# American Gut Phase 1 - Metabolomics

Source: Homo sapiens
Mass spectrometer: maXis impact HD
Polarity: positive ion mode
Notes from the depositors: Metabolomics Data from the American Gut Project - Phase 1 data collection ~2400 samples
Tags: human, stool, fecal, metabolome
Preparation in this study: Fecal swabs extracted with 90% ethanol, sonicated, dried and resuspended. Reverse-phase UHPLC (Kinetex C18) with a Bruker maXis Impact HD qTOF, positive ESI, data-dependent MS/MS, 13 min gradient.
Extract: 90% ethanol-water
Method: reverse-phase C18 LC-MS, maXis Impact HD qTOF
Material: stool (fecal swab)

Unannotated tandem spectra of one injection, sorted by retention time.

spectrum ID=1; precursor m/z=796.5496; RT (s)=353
        MZ          I
   82.9146          4
   86.1010          3
  162.9880          2
  185.1000          2
  275.2052          3
  352.2229          3
  370.0565          2
  437.1931          2
  561.0042          3
  562.3715          3
  592.2468          2
  630.9778          2
  710.4857          2
  733.0430          2
  753.9470          2
  780.9380          2
  792.5631          4
  793.1158          2
  793.5294          3
  793.5824          2
  794.3893          2
  794.4489          2
  794.6078          2
  794.9816          3
  796.5483        100
$$$$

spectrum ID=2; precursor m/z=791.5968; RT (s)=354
        MZ          I
  117.0907         47
  142.9583         36
  160.1114         20
  184.0690         32
  229.0121         25
  283.0208         17
  335.2783         32
  407.2860         25
  407.3293         19
  437.1803         25
  479.9956         13
  483.3633         16
  504.3295         13
  523.3830         13
  524.3370         13
  524.3823         16
  536.5435         13
  540.0037         13
  569.3296         13
  660.9865         23
  661.4438         15
  663.0729         13
  714.0053         16
  722.9943         15
  729.0136         16
  732.4124         15
  745.0295         28
  757.4791         19
  768.9943         13
  791.5886        100
$$$$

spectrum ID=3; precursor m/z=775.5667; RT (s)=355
        MZ          I
  115.0737         10
  117.0918        100
  159.1338          6
  174.1186          7
  175.1324         45
  176.1411          8
  177.1388          5
  231.1538          5
  233.1485          7
  233.1792         16
  287.2662          9
  289.1946          9
  291.2157         22
  300.2709          6
  309.1869          9
  311.8589          6
  317.2067          5
  332.0615          6
  339.0248          8
  341.1876          9
  344.0307          8
  407.2145          6
  407.3022         11
  483.0511          9
  486.1829          6
  491.0256          5
  515.0490          5
  650.9867          6
  659.0986          6
  689.0112          5
  706.5004          6
  713.2822          6
  717.0352          6
  773.5467         11
  773.6051          5
$$$$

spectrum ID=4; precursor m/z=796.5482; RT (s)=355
        MZ          I
   74.9361          6
  131.9698          9
  144.9529          8
  159.0059          7
  216.0405          6
  227.0621         10
  227.1764          9
  237.0182          7
  386.8084          8
  388.8271          6
  466.3088          6
  483.3806          5
  536.5333          6
  564.8578         13
  617.1418          6
  639.0220          6
  689.2457          7
  701.9614          5
  705.0068          7
  722.0840          5
  723.2212          5
  737.0876         11
  780.3743          9
  791.4897          6
  792.5146          9
  796.5432        100
$$$$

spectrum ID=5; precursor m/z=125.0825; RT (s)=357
        MZ          I
   80.0511         22
   84.0460         48
   84.9609         43
  120.9822         14
  125.0848        100
$$$$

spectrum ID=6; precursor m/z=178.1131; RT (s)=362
        MZ          I
   95.0800         40
  119.0494        100
  120.0512         24
  136.0843         62
$$$$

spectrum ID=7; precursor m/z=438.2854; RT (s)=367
        MZ          I
   88.0484         69
   98.9558         60
  102.0591         69
  168.0345         57
  169.1574         69
  175.1330         71
  181.0606         49
  195.0285         80
  328.7979         83
  331.1688         69
  389.2466         74
  393.3130        100
  419.2332         57
  423.3285         57
$$$$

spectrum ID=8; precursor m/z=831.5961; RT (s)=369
        MZ          I
  101.0978          7
  115.0763         14
  117.0910         57
  175.1335        100
  176.1321         12
  177.1385          5
  232.7706         10
  233.1760         13
  234.1801         11
  291.2162         14
  293.2480          7
  349.2289          7
  349.2540         15
  417.3009         10
  419.0079          7
  423.2754          7
  465.3300          6
  466.3442         10
  508.4928          7
  581.3709          5
  695.5582          7
  699.0157          5
  709.7945          9
  740.9479          6
  783.9790          7
  813.5871          5
  829.0246          8
$$$$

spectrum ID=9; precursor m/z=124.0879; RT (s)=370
        MZ          I
   84.0471          6
  124.0855        100
$$$$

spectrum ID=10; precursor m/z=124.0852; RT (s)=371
        MZ          I
   83.0632          4
  124.0864        100
$$$$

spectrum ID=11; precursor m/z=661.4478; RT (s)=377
        MZ          I
  117.9982          7
  133.0871          6
  227.2005          7
  252.1530          7
  253.8982          5
  309.2220          4
  315.1946          6
  319.2215          4
  447.2940          5
  469.2600          4
  520.5140          4
  521.4456          5
  551.3198          5
  571.1346          4
  605.0023          4
  608.7700          4
  611.2097          4
  620.4064          6
  640.0444          5
  641.4458          7
  658.4899          8
  661.4474        100
$$$$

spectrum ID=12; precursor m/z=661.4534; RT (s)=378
        MZ          I
   95.0901          5
  203.0831          5
  227.1985         15
  233.0927          9
  245.1317          6
  249.0104          5
  285.9015          4
  337.2523          8
  399.2487          5
  582.9117          5
  602.3989          6
  611.7545          5
  619.3965          6
  658.4490          4
  661.4487        100
$$$$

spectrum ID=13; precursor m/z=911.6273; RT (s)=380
        MZ          I
  283.2655         14
  313.2167          4
  427.1146          6
  510.0458          4
  534.5145          4
  548.4436          6
  786.0892          3
  795.4803          4
  802.4931          6
  812.6039          4
  907.6798          6
  908.4195          3
  908.6505          4
  911.6305        100
$$$$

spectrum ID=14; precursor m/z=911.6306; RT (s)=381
        MZ          I
  227.1210          5
  283.2698         10
  284.2668          7
  290.2838          4
  293.1005          7
  311.2957          7
  320.9538          3
  339.3053          8
  386.8837          5
  389.1720          6
  501.2253          3
  515.3149          4
  519.8905          6
  528.3948          4
  628.9605          4
  642.3849          4
  697.7475          3
  717.9105          5
  813.3359          4
  821.0126          5
  891.0616          4
  907.5972          4
  907.6674         10
  908.6953          4
  909.0667          6
  909.6158          6
  909.7294          3
  909.7702          4
  911.6274        100
$$$$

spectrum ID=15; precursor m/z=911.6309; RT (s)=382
        MZ          I
  155.0114          5
  256.1738          3
  283.2562          9
  284.2381          3
  347.0992          4
  355.8280          3
  503.3233          4
  541.3516          4
  546.2097          3
  568.8449          5
  613.3321          5
  759.0303          4
  860.9864          4
  907.6809         10
  908.7284          7
  909.5754          5
  909.6762          6
  909.7341          3
  909.9384          4
  911.6232        100
$$$$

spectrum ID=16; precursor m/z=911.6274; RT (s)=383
        MZ          I
   79.0530          3
  117.0902          3
  130.9647          3
  175.1297          4
  234.1789          2
  260.8371          3
  271.0289          3
  283.2684          2
  284.2314          3
  313.0283          3
  366.0840          3
  476.2580          4
  477.8039          4
  485.2815          3
  522.5975          3
  539.9223          3
  562.8793          5
  564.2983          3
  606.9315          3
  608.1590          3
  615.3780          3
  650.3684          3
  669.6142          3
  700.0018          4
  709.0369          3
  713.3943          3
  804.7244          6
  811.9526          3
  837.0798          3
  884.0249          4
  889.6552          3
  907.6774          4
  907.7262          3
  908.2310          3
  908.6704          4
  911.6222        100
$$$$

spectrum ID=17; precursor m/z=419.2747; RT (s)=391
        MZ          I
   81.0713          5
  128.9553          9
  154.9789          6
  165.0904          6
  177.1691          5
  204.9193          6
  233.0285          5
  301.2128          6
  332.2485          6
  339.3281          8
  375.8558          4
  376.2212          6
  383.2654          7
  386.6938          5
  401.9612          6
  402.0000          4
  417.2371          5
  419.2761        100
$$$$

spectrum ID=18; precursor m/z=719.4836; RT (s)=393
        MZ          I
   86.0608          8
   97.1015          8
  101.0731          8
  133.0690          8
  157.0892          8
  157.1170          6
  369.0869          7
  376.1690          7
  403.1938          7
  419.2277          6
  455.7141         11
  499.3348          5
  540.7233          8
  571.0147          7
  647.9254         11
  676.4538          6
  680.4749         12
  687.1445          9
  695.4966          7
  716.8848          9
  717.4717         13
  719.4941        100
$$$$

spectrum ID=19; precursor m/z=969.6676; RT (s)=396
        MZ          I
  184.0579          6
  281.0058          6
  307.1088          4
  364.9072          5
  371.2101          6
  389.2572          6
  399.2236          4
  465.1934          6
  560.9139          8
  581.2377          5
  583.0569          6
  626.9586          5
  715.5179          5
  733.1168          7
  798.8661          5
  857.8882          4
  928.4086          9
  928.5840          5
  948.6838          4
  955.2068          5
  965.7183          5
  967.3470          4
  969.6677        100
$$$$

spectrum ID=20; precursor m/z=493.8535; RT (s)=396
        MZ          I
   81.0319         67
   98.9843         48
  115.9585         52
  141.1666         59
  175.1352        100
  184.0845         98
  208.2060         67
  257.1900         48
  314.2094         35
  318.9851         39
  387.1093         46
  408.2061         70
  414.9980         52
  420.8833         70
  436.2953         57
  464.3002         57
  475.0855         46
  476.3008         67
  491.1160         54
$$$$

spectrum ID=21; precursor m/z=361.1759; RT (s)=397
        MZ          I
   83.0519          4
  109.0993          5
  133.0297          4
  156.9930          5
  196.9274          3
  247.2437          5
  255.2313          6
  265.2570          4
  281.8497          4
  321.1862          6
  322.1287          3
  328.8372          6
  338.9957          7
  340.9441          3
  342.2413          3
  347.1333          6
  359.2041          4
  359.2652          4
  359.3408          4
  361.1782        100
$$$$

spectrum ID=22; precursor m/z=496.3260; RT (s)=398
        MZ          I
   89.0641          8
   98.9849          5
   99.0831          6
  117.0917          9
  123.1198          8
  164.9277          8
  175.1303          5
  178.1088          7
  186.1247         19
  202.9794          8
  203.8098          6
  221.0593          5
  235.0293          6
  260.8390          7
  264.9190         15
  291.1626          9
  327.1900          7
  335.0795          7
  422.2814         10
  435.2004         12
  441.7875          9
  475.4435          5
  494.4921          5
  496.3288        100
$$$$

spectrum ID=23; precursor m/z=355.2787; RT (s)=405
        MZ          I
   77.0067          5
   95.0171         10
   95.0862          3
  113.0775          5
  115.0527          3
  117.0784          5
  121.0685          3
  147.0828          4
  153.0771          3
  202.0910          3
  233.0494          3
  236.1109          4
  252.2818          4
  258.0116          5
  296.2872          3
  305.7028          5
  309.9798          5
  313.2861          5
  315.2925          3
  320.0013          3
  331.2986         20
  332.2978          7
  333.3055          4
  339.1508          3
  349.2788          6
  349.3178          2
  351.3160          2
  353.3212          5
  355.2815        100
$$$$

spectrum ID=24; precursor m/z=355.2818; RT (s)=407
        MZ          I
   95.0872          7
  111.1083          5
  113.0785          7
  121.0699          5
  131.0883         11
  155.1196          7
  215.9678          6
  229.0538          5
  244.2154          6
  251.1955          9
  267.1284          8
  311.2782          7
  313.1687          8
  313.2732          5
  331.3074         30
  332.2982          9
  349.3146          7
  353.2476          6
  355.2818        100
$$$$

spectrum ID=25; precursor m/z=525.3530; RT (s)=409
        MZ          I
   85.0994          9
   89.0585          8
   93.0320          9
   98.0615          6
  117.0943         20
  133.0835         10
  177.1082          6
  186.1231         19
  198.1167          7
  261.1634          5
  328.2081         10
  331.2129          6
  331.7380          7
  387.2436          6
  447.3132          6
  465.9848          5
  508.9336          5
  509.3968         11
  510.4146         20
  522.3450          6
  522.8514          7
  523.3946          7
  525.3458        100
$$$$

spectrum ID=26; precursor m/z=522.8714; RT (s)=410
        MZ          I
   89.0571         45
  117.0899         40
  215.1474         62
  234.1741         50
  256.2671         50
  262.9933         55
  307.1534         45
  313.1892         43
  347.1825         50
  384.0160        100
  436.4202         55
  449.7060         40
  520.2495         40
  520.3282         43
$$$$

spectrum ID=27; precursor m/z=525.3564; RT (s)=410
        MZ          I
   85.1046         19
   89.0623          8
   99.1163         10
  100.9319         10
  117.0936          9
  133.0868         24
  177.1086         18
  186.1289         10
  227.2020          9
  233.1724         11
  291.2018          8
  327.2019          8
  364.9532          8
  377.2441          8
  413.2682          8
  415.0868          7
  424.1290         11
  458.9219         10
  464.7901          7
  482.4919         11
  505.3627          9
  509.3872         17
  510.4047          9
  511.4208          8
  516.1420          7
  517.8145         10
  523.4460          9
  525.3525        100
$$$$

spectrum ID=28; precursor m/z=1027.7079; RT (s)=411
        MZ          I
  131.0591          8
  182.0751          9
  195.9773          8
  374.8086          6
  471.1396          6
  538.8175          6
  596.9396          7
  633.8520          7
  680.4626          6
  688.3765          7
  742.4177          9
  781.6495         10
  786.7108          7
  802.4519          8
  824.9437          6
  947.4831          6
  952.4106          5
 1023.7464          6
 1027.7130        100
$$$$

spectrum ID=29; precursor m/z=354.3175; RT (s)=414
        MZ          I
   77.0066         53
   88.0427         33
   89.0403         17
  104.0604         27
  107.0494         21
  117.0733         49
  118.9716         25
  119.0837         23
  121.0800         37
  131.0887         58
  135.0844         23
  147.0782         31
  169.1147         19
  177.1371         29
  234.1671         18
  268.7884         23
  286.2672         21
  286.7619         22
  292.0407         21
  307.0273         29
  313.2792         24
  314.2879         29
  319.7896         21
  331.3058        100
  332.2994         37
  338.0755         18
  349.3145         55
  354.3141         89
$$$$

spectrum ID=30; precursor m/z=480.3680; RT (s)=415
        MZ          I
   82.9462          8
  177.1122         20
  189.1035          9
  283.1570         11
  292.2271          6
  354.2444          9
  365.1176         10
  421.2335          6
  437.0759          5
  465.3832         25
  466.3839          7
  480.3644        100
$$$$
